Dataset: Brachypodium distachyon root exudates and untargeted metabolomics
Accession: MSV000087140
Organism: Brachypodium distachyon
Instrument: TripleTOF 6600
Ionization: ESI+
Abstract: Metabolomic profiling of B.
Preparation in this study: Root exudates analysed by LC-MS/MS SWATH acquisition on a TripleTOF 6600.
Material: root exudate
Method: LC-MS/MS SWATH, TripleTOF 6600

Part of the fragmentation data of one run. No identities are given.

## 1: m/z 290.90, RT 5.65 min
top [>60%] at m/z 152.055.
high [25-60%] at m/z 136.965 196.062 218.035.
mid [5-25%] at m/z 86.096 100.074 119.000 135.029 138.962 161.010 201.005 214.979 219.028 220.029.

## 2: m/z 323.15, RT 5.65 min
top [>60%] at m/z 163.984 196.062 218.031.
high [25-60%] at m/z 152.943 179.962 234.008 241.997.
mid [5-25%] at m/z 136.060 148.962 154.940 165.981 219.032 220.028 296.042.

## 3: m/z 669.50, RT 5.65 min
top [>60%] at m/z 196.062 234.016 413.085.
high [25-60%] at m/z 218.040 429.064.
mid [5-25%] at m/z 136.061 152.055 255.998 271.973 296.043 414.087 415.083 608.139 624.115.

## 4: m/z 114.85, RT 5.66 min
top [>60%] at m/z 62.990 81.990.
high [25-60%] at m/z 55.054 73.975 74.981 82.992 84.958 101.997 102.968.
mid [5-25%] at m/z 70.064 85.965 86.974 90.005 107.070.

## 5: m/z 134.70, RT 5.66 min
top [>60%] at m/z 58.988 62.990.
high [25-60%] at m/z 50.972 74.978 81.990 82.991 119.034.
mid [5-25%] at m/z 73.974 75.980 84.959 85.960 86.096 86.955 102.969.

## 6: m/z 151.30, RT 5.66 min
top [>60%] at m/z 135.029.
mid [5-25%] at m/z 55.029 56.050 57.935 72.935 84.043 84.957 102.968 103.940 108.028 110.032 130.950.
low [<5%] at m/z 80.023 136.032.

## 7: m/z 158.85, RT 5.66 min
top [>60%] at m/z 79.021.
high [25-60%] at m/z 63.997.
mid [5-25%] at m/z 56.965 61.010 100.074 119.918.
low [<5%] at m/z 56.049 58.064 62.017 70.064 81.016 120.924 146.940.

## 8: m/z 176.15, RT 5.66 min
top [>60%] at m/z 101.002.
high [25-60%] at m/z 174.052.
mid [5-25%] at m/z 55.054 83.084 100.110 101.998 103.054 128.048 130.064 146.057 172.092.
low [<5%] at m/z 68.049 70.064 77.037.

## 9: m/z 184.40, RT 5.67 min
top [>60%] at m/z 174.005.
mid [5-25%] at m/z 79.020 84.958 86.095 91.053 100.990 102.969 108.029 119.001 119.047 130.950 136.073 175.007 181.951.

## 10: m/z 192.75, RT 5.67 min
top [>60%] at m/z 100.075.
high [25-60%] at m/z 86.096 114.090.
mid [5-25%] at m/z 56.049 69.069 70.065 79.021 108.009 119.917 152.035 174.004 175.006 176.002 189.983.

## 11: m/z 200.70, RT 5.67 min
top [>60%] at m/z 86.096.
mid [5-25%] at m/z 100.075 101.076 197.064 198.058.
low [<5%] at m/z 56.049 69.068 70.065 71.068 87.100 100.989 114.090 115.092 130.062.

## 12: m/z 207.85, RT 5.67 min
top [>60%] at m/z 86.096.
high [25-60%] at m/z 100.076 174.005 196.061.
mid [5-25%] at m/z 70.064 79.020 87.099 88.039 95.060 127.977 132.100 135.947 166.095 193.944.
